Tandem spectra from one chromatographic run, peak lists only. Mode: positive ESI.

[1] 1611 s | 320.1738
strong (>30%): 100.0493 101.0524 106.0377 140.9579 143.9352 156.8875 218.0281
medium (5-30%): 111.9763 114.1217 118.9763 120.9594 122.9511 123.9806 135.0228 139.0195 142.9763 146.0499 156.9536 160.9544 176.9026 182.9283 184.9031 187.9052 202.9087 217.0678 220.9120 257.2862 312.9551 318.0759
weak (<5%): 121.0696

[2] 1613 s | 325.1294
strong (>30%): 112.9706 113.9715 128.8725 131.0509 132.9637 202.9092 220.9236
medium (5-30%): 111.8862 127.8722 129.0227 130.9562 131.1293 134.9675 145.9188 152.9041 160.9734 180.0846 180.9241 184.9031 194.9655 202.9691 207.0312 212.1134 228.0013 232.9044 244.8932 246.9841 309.2243

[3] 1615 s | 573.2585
strong (>30%): 343.1424 573.2576
medium (5-30%): 344.1398 501.2373 502.2391
weak (<5%): 155.0673 185.1121 197.1036 253.1052 261.8955 267.1078 269.8318 271.1146 272.1260 273.1172 334.8073 336.8017 343.2686 343.3995 345.1353 370.8838 397.6775 424.8097 429.2017 445.0726 457.2095 485.2071 502.1039 503.0722 504.0989 568.1534

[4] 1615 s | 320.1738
strong (>30%): 100.0468 148.9734 151.0329
medium (5-30%): 105.0287 106.0246 109.0263 116.9213 121.0607 123.0798 134.9208 138.9072 140.0615 140.9535 144.9612 156.9615 157.1030 159.9124 160.9373 164.9312 172.1203 172.9672 173.8862 180.9199 182.9076 186.9767 196.0416 196.9671 220.9211 244.8789 266.0740
weak (<5%): 105.0641 105.0959 146.9254 165.1719 173.0008 224.8655

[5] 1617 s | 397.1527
strong (>30%): 106.0694 119.0469 131.0707 163.1060 173.8946 198.9447 202.9252 203.9190 232.9165 236.9184 250.8871 258.8983 260.9046
medium (5-30%): 108.9738 133.8837 138.9688 161.1597 170.9473 188.9069 205.0987 209.9086 218.9450 226.1411 230.1132 247.2854 262.8960 291.1761 306.8060 342.3594 391.9118 394.2753

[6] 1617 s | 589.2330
strong (>30%): 279.1228 326.9587
medium (5-30%): 172.1357 183.1132 189.9822 192.1997 206.8262 231.8355 238.8674 259.0596 268.0734 276.8625 288.1273 289.1888 306.3319 329.0869 345.8240 348.9152 366.6852 368.8227 373.8258 380.3587 422.9246 437.9245 442.2379 455.2449 456.7327 463.2556 476.8055 510.9731 547.7273 589.2386

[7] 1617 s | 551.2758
strong (>30%): 100.0482
medium (5-30%): 100.1108 153.0566 180.0182 234.9027 237.1112 247.0897 250.8693 252.9559 271.1244 294.8447 327.1761 329.3111 344.9177 346.8058 393.9639 401.0338 405.3580 452.6575 489.3160
weak (<5%): 153.1142 178.8779 235.2273 247.1687 300.9757 313.8722 378.6653 397.4099 404.0835 444.6508 546.5732

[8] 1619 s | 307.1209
strong (>30%): 103.0523 133.0662 146.0382 161.0610 174.0317 189.0561 202.0255 217.0513
medium (5-30%): 101.0344 104.0572 105.0616 112.9632 116.9752 119.0519 119.0911 120.9522 130.9792 133.9983 147.0352 156.9491 160.0512 160.9627 162.0655 162.9026 172.9235 173.0989 175.0347 177.0490 195.0980 199.0389 202.9061 209.8852 218.0505 219.0649 229.1716 244.8797

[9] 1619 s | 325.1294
strong (>30%): 107.0920 128.8728 134.9669 156.9556 171.8716 202.9067 205.1556 206.9113 232.8778 252.0370
medium (5-30%): 108.9548 110.0054 128.9646 136.9365 142.9246 148.9461 152.9097 161.0121 165.0644 184.8964 190.7989 202.9758 207.0815 220.8802 245.0049 270.3195 274.8021 288.6996 290.1703

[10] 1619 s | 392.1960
strong (>30%): 100.0492 131.0846 155.0388 156.8786 158.9510 167.9846 200.8884 217.9420 244.8860 275.0591
medium (5-30%): 132.1716 174.8791 179.0704 186.9169 190.8620 196.8693 201.9441 206.8319 207.0765 218.9410 232.8598 290.2191 301.0350 309.1137 309.9194 356.1710 373.1806

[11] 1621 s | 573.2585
strong (>30%): 343.1388 573.2598
medium (5-30%): 271.1161 339.3310 344.1391 501.2390
weak (<5%): 113.0730 152.0775 154.0546 155.0849 235.1419 253.0984 325.1299 342.8872 344.9288 352.8537 354.7803 414.9145 415.1551 420.8613 457.1894 460.3374 476.2251 485.1965 502.2413 507.1687 515.1848 567.9828 570.4786 570.5938

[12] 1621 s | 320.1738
strong (>30%): 100.0497 110.9681 113.0283 113.0952 125.0595 128.9493 140.9153 141.0114 146.9771 160.9683 180.9148 187.1145 202.9067
medium (5-30%): 107.0886 109.0136 120.9520 121.1075 137.9259 139.9196 140.9633 141.0714 144.9176 148.9357 148.9728 161.0580 161.0939 164.8309 174.8800 184.8981 185.8931 187.0561 204.1580 233.0362 233.9292 253.0875 260.9819

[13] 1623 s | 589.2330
strong (>30%): 130.0482 190.1302 287.1186 346.8083 441.8130 589.2247
medium (5-30%): 101.8699 130.9317 144.1124 181.0806 183.0712 209.0976 211.8218 225.7957 233.9912 237.0628 272.1227 310.9299 325.0948 330.8506 345.9072 356.8502 367.8033 380.1992 387.9091 396.9057 421.2148 424.4803 437.8232 442.2513 450.6810 476.1472 496.7081 497.8653 573.3465 583.1966

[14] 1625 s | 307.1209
strong (>30%): 133.0650 146.0371 161.0590 202.0305 217.0487
medium (5-30%): 102.0104 105.0716 112.9700 118.0450 118.9214 121.0290 128.9614 134.0035 136.9286 143.9202 144.9154 147.9861 149.0202 150.9086 151.0243 159.0468 162.0638 162.9039 164.1009 170.0683 171.0420 176.0656 186.0697 189.0558 202.9109 203.0311 203.0977 214.0672 218.0498 219.0540 229.0557

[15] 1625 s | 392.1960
strong (>30%): 108.0427 113.0433 115.0035 134.0614 137.0857 142.9350 151.0638 154.9538 156.9125 169.1295 207.0336 234.9164 288.8622 292.8541
medium (5-30%): 100.0449 100.9441 101.0553 142.0175 145.1010 157.0260 160.9622 163.1166 196.1501 200.0466 215.0427 231.2332 256.8867 257.9099 258.9304 259.8430 265.1168 285.1037 342.0978 377.2544 377.9145 386.9200

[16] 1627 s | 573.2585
strong (>30%): 573.2564
medium (5-30%): 253.1089 343.1369 501.2367
weak (<5%): 106.0632 109.0678 133.0834 167.0237 209.0743 240.0898 255.1161 271.1178 272.1205 273.1242 289.1135 325.1312 328.9714 336.8687 337.1643 343.3912 344.1372 344.3004 370.8868 382.7955 386.1491 410.3837 411.1375 457.1942 474.7314 485.2010 502.2375 514.0352 529.2858 531.2372 562.1390 569.4088

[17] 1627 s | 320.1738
strong (>30%): 100.0495 101.0498 118.9201 120.9158 123.9613 125.0559 131.0826 150.0967 153.0688 162.0885 196.9644 204.0325 224.8749 245.0428
medium (5-30%): 100.9395 113.9705 127.0099 140.9609 141.9905 144.9182 146.9300 146.9675 169.8736 172.9454 182.9199 184.0003 202.9179 217.0383 223.1583 242.2975 256.8124 273.8493 311.1008 315.8840

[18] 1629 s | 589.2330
strong (>30%): 105.0317 121.0284 274.0565 340.8090 342.9682 351.1392 372.3923
medium (5-30%): 125.8990 130.8875 136.0700 195.8461 196.8336 205.0926 243.1284 244.8574 290.8522 331.1184 332.9442 340.7492 343.0191 346.9316 352.0442 361.0913 376.8216 394.0368 398.1983 411.1554 419.8049 455.2714 477.4565 480.3261 526.2319 537.2447 565.6423 568.4741 573.3203

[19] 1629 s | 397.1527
strong (>30%): 131.0792 138.9661 150.9826 171.0309 190.8347 240.1046 262.8575 322.8769
medium (5-30%): 122.9513 156.9525 164.8999 179.0557 183.9604 186.9097 186.9472 190.8882 200.9224 209.9237 212.1391 214.8551 215.8720 218.9663 220.9328 226.9426 227.9002 228.9184 229.1258 231.1532 244.0176 244.9041 246.2400 247.2405 279.8614 287.3037 339.1511 368.0294

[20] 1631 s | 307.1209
strong (>30%): 133.0648 146.0344 161.0573 174.0370 190.0562 202.0261 217.0513
medium (5-30%): 103.0576 105.0728 107.0000 114.9635 117.0742 118.0465 119.0158 123.0946 133.0302 134.0188 134.0649 143.0499 146.9641 150.9808 154.9349 157.9603 162.0657 177.0629 183.1007 187.0090 189.0504 190.9159 200.9265 202.9135 203.0354 214.0267 218.0544 219.0473 222.0243

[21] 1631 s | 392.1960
strong (>30%): 100.0468 101.0494 109.0639 149.9689 162.0801 180.9974 201.0492 220.9136 225.1261 253.8588 273.8463 274.8354
medium (5-30%): 115.0153 144.8838 150.0574 150.0859 156.9026 159.0330 173.0477 179.9134 180.0714 180.9370 184.9925 188.8834 189.0020 194.8459 202.9089 215.8643 223.8743 229.0538 261.1178 271.8337 288.8837 307.8571 314.6938 352.9799

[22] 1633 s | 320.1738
strong (>30%): 100.0485 103.0348 128.0602 161.0508 182.0530 184.9175 197.0609 215.8526 217.0558 231.0277
medium (5-30%): 112.9660 114.9176 116.9700 120.9534 121.0636 121.9544 125.0596 126.0788 132.9195 139.0674 142.9104 144.9084 159.8883 160.0695 161.9100 172.9312 172.9901 177.8803 180.0746 188.9021 200.9221 220.9228 224.9229 231.0726 259.1147
weak (<5%): 153.9091

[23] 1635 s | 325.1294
strong (>30%): 140.9530 148.0646 154.0775 155.8770 166.9567 173.9723 176.8824 178.8987 178.9794 179.0969 202.9150
medium (5-30%): 113.0501 126.1191 126.8731 127.8791 131.0437 132.0552 132.8988 134.9865 141.0034 154.1205 154.1491 161.8777 184.9008 197.9746 198.0478 203.2161 213.8578 220.9189 220.9457 228.1034 228.7768 244.8729 252.8931 263.9885 322.3900

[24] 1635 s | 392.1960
strong (>30%): 102.9914 115.0220 136.0679 151.1103 159.1229 176.9858 198.9346 202.9172 218.8846 220.9256 225.8152 250.9261 258.9164 260.8613 280.8885 282.8803 292.8535
medium (5-30%): 117.0001 173.0978 186.9136 197.9502 198.9809 199.0442 204.8456 214.8474 220.9768 236.9519 242.8875 249.0534 260.9123 272.8827 281.0096 285.7993 288.2389 298.9236 302.8471

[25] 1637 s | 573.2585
strong (>30%): 343.1378 573.2572
medium (5-30%): 271.1182 501.2332 502.2298
weak (<5%): 142.0043 168.0684 182.0429 211.9798 252.0997 290.9979 306.8133 343.3568 344.1331 413.1658 429.2098 447.1098 457.1953 485.2184 502.6925 502.8898 503.2365 517.2529 539.1108

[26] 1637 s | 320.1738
strong (>30%): 100.0468 121.0654 200.9191 202.9052
medium (5-30%): 104.9626 113.0588 113.9683 123.9468 125.0514 126.0599 128.9379 131.0880 132.9702 139.9188 144.9174 149.0259 158.0231 160.9605 164.8882 205.0550 220.9166 225.9364 278.0725 298.9136
weak (<5%): 105.9940 108.9767 114.9903 123.9790 125.0809 129.8477 140.9151 221.0070 243.2757 279.9347

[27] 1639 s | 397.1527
strong (>30%): 101.0584 127.0685 160.9105 161.9911 205.8481 232.9582 239.0212 250.9026 266.8883 278.8450 292.8608 318.7729 340.1420
medium (5-30%): 104.1436 111.8514 123.0854 131.0816 167.0203 168.0755 181.0835 183.9515 192.9334 206.9477 217.0784 217.9927 223.0789 228.9211 234.0822 250.1978 263.1068 291.8251 323.8525 365.2475 395.0411

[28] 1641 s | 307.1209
strong (>30%): 133.0669 161.0610 189.0555 202.0266 217.0516
medium (5-30%): 105.0656 118.0437 121.0614 122.0711 133.0300 133.9990 134.0593 146.0411 174.0306 191.0728 218.0544 242.0562
weak (<5%): 102.9968 106.9681 108.9619 119.0435 123.0752 144.9239 147.0829 148.0399 156.9752 162.0633 163.0334 164.9223 184.9013 186.0666 190.0629 199.0341 201.1376 203.0316 220.9356

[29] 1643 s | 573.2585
strong (>30%): 573.2576
medium (5-30%): 271.1172 343.1379 501.2309 502.2219
weak (<5%): 136.8942 145.1044 155.0862 187.0411 202.1237 227.0852 227.9470 229.0695 239.0674 254.1153 266.9506 289.1194 302.9656 344.1430 345.1487 412.1640 413.1878 430.2047 453.0061 458.1205 459.1987 485.1935 501.9202 502.3910 504.1206 504.3575 505.3354 541.0446 570.0557 570.1612 571.3195

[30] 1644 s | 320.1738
strong (>30%): 100.0485 102.0516 119.0866 134.9134 136.0628 144.9189 171.0594 178.9438 184.9398 186.9173 202.9133 220.9248 265.7972
medium (5-30%): 105.0329 133.9705 139.0797 146.1934 147.8333 149.0326 158.9056 173.0497 195.1662 198.2233 198.9423 228.1061 274.3418 278.8558 317.3088

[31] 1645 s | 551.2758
strong (>30%): 100.0494 114.0841 163.1161 168.1177 183.0319 235.1227 244.9956 277.1151 286.8333 349.1960 368.7546 387.7814 451.7399
medium (5-30%): 128.9883 190.9209 197.1625 204.9136 210.9786 219.9442 301.2249 304.8994 316.0219 331.0976 349.2894 350.7618 364.0993 370.8007 379.1799 389.1597 416.8410 416.9055 424.3018 437.3306 443.0955 510.9692 511.4235

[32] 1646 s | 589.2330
strong (>30%): 130.1597 140.0726 242.0094 325.8181 335.9037 357.1538 371.3685 463.3177
medium (5-30%): 101.9876 134.1144 165.8200 175.1087 184.1690 189.0554 192.9335 208.1537 215.9136 231.9720 283.0284 327.9369 341.8059 343.1298 357.2140 357.2488 368.9558 376.0533 411.2577 415.3189 434.2834 443.8308 466.2682 484.7138 520.2399 532.2457 536.3306 576.3788

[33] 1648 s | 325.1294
strong (>30%): 109.9563 138.9764 142.8672 164.9151 170.8666 202.9088 261.1021
medium (5-30%): 105.0747 109.9818 124.0177 128.8786 129.0281 134.8723 150.9087 151.9683 155.0588 155.9156 162.9286 170.9702 171.8629 171.9241 173.0626 179.9485 187.8696 205.1180 261.9175
weak (<5%): 174.7834 196.1353 218.7639 226.2618 229.1481 229.9313 280.0231 305.2210

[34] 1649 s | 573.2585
strong (>30%): 573.2581
medium (5-30%): 343.1367 501.2306
weak (<5%): 123.0374 195.0927 216.0434 239.0931 255.1595 271.1131 286.9110 290.8405 325.1163 343.7987 344.1389 344.6731 348.8346 414.1703 422.2101 430.2094 437.2349 439.8175 441.1877 447.8133 475.0121 485.1815 485.2369 502.2178 502.7266 503.2492 526.2897 539.6619 557.3962

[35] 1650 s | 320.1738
strong (>30%): 100.0462 101.0625 112.9679 115.8645 123.0769 130.9175 132.9715 134.9580 144.9088 156.9174 156.9565 176.0341 202.9219
medium (5-30%): 109.0667 113.0777 116.9692 119.0865 121.1462 129.8718 133.0685 138.9838 140.9601 149.0558 182.0699 187.1041 193.0436 196.9648 201.1638 202.0254 217.0506 220.9362 231.0247 257.0850 280.9002 290.8739 310.8700

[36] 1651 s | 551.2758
strong (>30%): 100.0478 121.9991 125.0598 146.0236 179.0297 249.7560 282.8255 313.8386 351.0047 363.0745 363.8002 400.0205 444.1375 488.9218
medium (5-30%): 122.0363 182.9597 257.0635 285.1413 288.9528 293.2503 316.8812 331.7007 349.2022 360.0044 380.2965 392.8994 422.9016 490.6689 543.1251

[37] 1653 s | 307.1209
strong (>30%): 118.0398 133.0660 161.0602 173.0539 189.0591 202.0236 202.9088 217.0523
medium (5-30%): 102.9574 103.0013 105.0656 105.9996 110.0234 117.9604 119.0482 120.1209 121.0317 123.0303 133.0265 134.0726 135.0129 139.0224 140.9552 145.0229 146.0347 149.0295 162.0616 163.1104 166.1004 167.0401 174.0340 193.0465 216.9188 218.0575 242.9774 256.8513

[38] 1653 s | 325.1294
strong (>30%): 102.0933 111.0418 119.0833 131.0796 138.9789 171.8606 176.9532 184.9048 193.0461 202.9109
medium (5-30%): 100.9314 101.9538 102.9993 113.1239 116.9665 122.9407 138.0024 153.9137 155.8662 157.9651 159.8999 162.9283 184.9869 185.0772 202.9964 219.9276 220.9235 246.9153 270.7411
weak (<5%): 104.9573

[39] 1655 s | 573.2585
strong (>30%): 343.1425 573.2575
medium (5-30%): 325.1333 344.1481 501.2326
weak (<5%): 101.0486 140.0483 183.0613 192.9427 253.1123 271.1156 279.0644 288.8847 325.8231 338.1679 344.6736 345.1480 347.1264 367.8092 394.9046 413.1801 414.1982 424.1664 485.1878 486.1923 501.6692 501.9863 502.2044 502.2506 503.2508 503.6860

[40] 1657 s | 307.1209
strong (>30%): 133.0682 146.0378 161.0609 217.0498
medium (5-30%): 102.0489 103.0523 103.0711 105.0713 114.9664 115.0498 118.0449 119.0477 121.0341 131.0468 157.0263 161.9121 162.0625 163.0583 172.9275 174.0381 185.0575 189.0549 202.0279 202.9121 214.0312 218.0573 219.0510 229.0528 234.8758
weak (<5%): 106.0867 116.0622 140.9600 141.0837 145.0669 186.9185 226.0226

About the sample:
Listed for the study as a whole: Human, Rat, Mouse, Monkey
Instrument: 6530 QTOF/MS
Time: 4 h
Material: liver microsomes
Study: sildenafil citrate in vitro metabolism data at human, rat, mouse, monkey, dog microsome
